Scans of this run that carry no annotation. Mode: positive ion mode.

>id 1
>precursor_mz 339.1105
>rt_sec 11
# Mass,rel. int.
105.0329,10
163.0768,10
215.0219,7
269.9213,6
277.9065,6
290.8970,9
296.9185,4
299.8976,4
308.9082,11
337.1048,100
$$$$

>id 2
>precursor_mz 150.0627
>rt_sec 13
# Mass,rel. int.
77.0380,15
95.0493,34
99.0021,6
105.0340,100
106.0382,13
142.9808,5
$$$$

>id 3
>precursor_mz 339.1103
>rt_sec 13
# Mass,rel. int.
105.0336,13
163.0752,10
290.8987,5
295.9169,5
331.2110,4
337.1051,100
339.1063,4
$$$$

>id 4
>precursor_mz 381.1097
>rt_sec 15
# Mass,rel. int.
112.8952,16
114.8926,11
173.0318,5
202.0683,9
203.0518,100
204.0566,13
229.0035,7
$$$$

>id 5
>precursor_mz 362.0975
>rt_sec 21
# Mass,rel. int.
85.0282,9
97.0272,12
105.0328,90
126.0534,10
127.0395,29
130.0498,9
145.0477,18
149.0142,8
156.9803,16
158.9960,16
163.0291,16
163.0752,100
164.0771,22
165.0521,11
171.0003,8
174.9909,9
181.0394,8
182.0332,11
185.0418,17
193.0000,18
203.0528,96
204.0202,13
219.0165,10
231.0827,19
233.0443,8
233.0757,23
261.0273,12
281.9726,8
$$$$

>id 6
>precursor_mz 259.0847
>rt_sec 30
# Mass,rel. int.
99.0439,6
111.0113,11
115.0321,7
127.0056,10
129.0222,31
133.0431,21
141.0226,6
144.1012,4
145.0179,14
147.0320,42
149.0621,6
151.0534,8
155.0017,40
163.0307,8
165.0433,30
170.9983,5
173.0114,78
176.9784,5
177.0331,10
189.0088,6
191.0221,100
207.0155,7
209.0324,17
221.1278,4
234.9508,14
$$$$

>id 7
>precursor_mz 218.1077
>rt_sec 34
# Mass,rel. int.
77.0385,18
78.9951,9
86.0959,20
95.0578,19
98.9733,14
99.0435,9
105.0340,80
110.9739,9
115.0075,9
123.0409,10
131.0012,13
133.0172,13
143.0373,11
147.0301,12
149.0125,16
151.0295,14
152.9515,11
155.0057,11
160.9883,17
163.0262,11
179.0004,26
183.0190,9
189.0424,17
191.0264,9
191.0569,12
197.0107,79
215.0231,100
218.1080,40
$$$$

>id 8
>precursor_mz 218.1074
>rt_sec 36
# Mass,rel. int.
77.0329,9
84.9584,22
95.0569,19
105.0335,94
112.9917,17
115.0072,16
119.0031,9
124.0753,16
131.0018,28
133.0183,15
142.9995,17
147.0242,11
149.0127,24
151.0251,11
156.9721,9
160.9899,19
167.0230,8
174.9841,10
179.0007,51
191.0565,11
197.0101,60
215.0222,100
218.1070,33
$$$$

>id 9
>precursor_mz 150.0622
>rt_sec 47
# Mass,rel. int.
77.0385,19
95.0478,23
96.0551,5
99.0023,8
105.0338,100
106.0376,18
$$$$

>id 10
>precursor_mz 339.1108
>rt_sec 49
# Mass,rel. int.
105.0342,14
157.0842,49
163.0754,11
188.0660,4
189.0415,6
203.0280,5
207.0591,10
209.0779,8
215.0232,5
221.0353,5
223.9999,5
231.0580,5
233.0791,5
239.0232,5
242.0087,4
257.0311,10
275.0431,5
337.1045,100
$$$$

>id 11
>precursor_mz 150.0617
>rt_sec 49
# Mass,rel. int.
77.0380,17
95.0481,32
105.0020,5
105.0344,100
110.9735,5
$$$$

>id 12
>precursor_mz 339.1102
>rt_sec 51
# Mass,rel. int.
105.0323,16
149.0609,7
157.0829,64
158.0859,4
163.0721,9
167.0705,5
188.0694,4
205.9895,7
207.0567,13
209.0506,4
209.0759,4
215.0186,6
231.0549,8
239.0226,8
242.0069,7
245.0322,5
253.0004,5
257.0352,17
275.0402,10
337.1048,100
$$$$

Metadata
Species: Homo sapiens
MS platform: impact
Preparation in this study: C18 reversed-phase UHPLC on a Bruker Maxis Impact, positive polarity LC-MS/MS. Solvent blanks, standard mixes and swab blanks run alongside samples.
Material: Stool
Method: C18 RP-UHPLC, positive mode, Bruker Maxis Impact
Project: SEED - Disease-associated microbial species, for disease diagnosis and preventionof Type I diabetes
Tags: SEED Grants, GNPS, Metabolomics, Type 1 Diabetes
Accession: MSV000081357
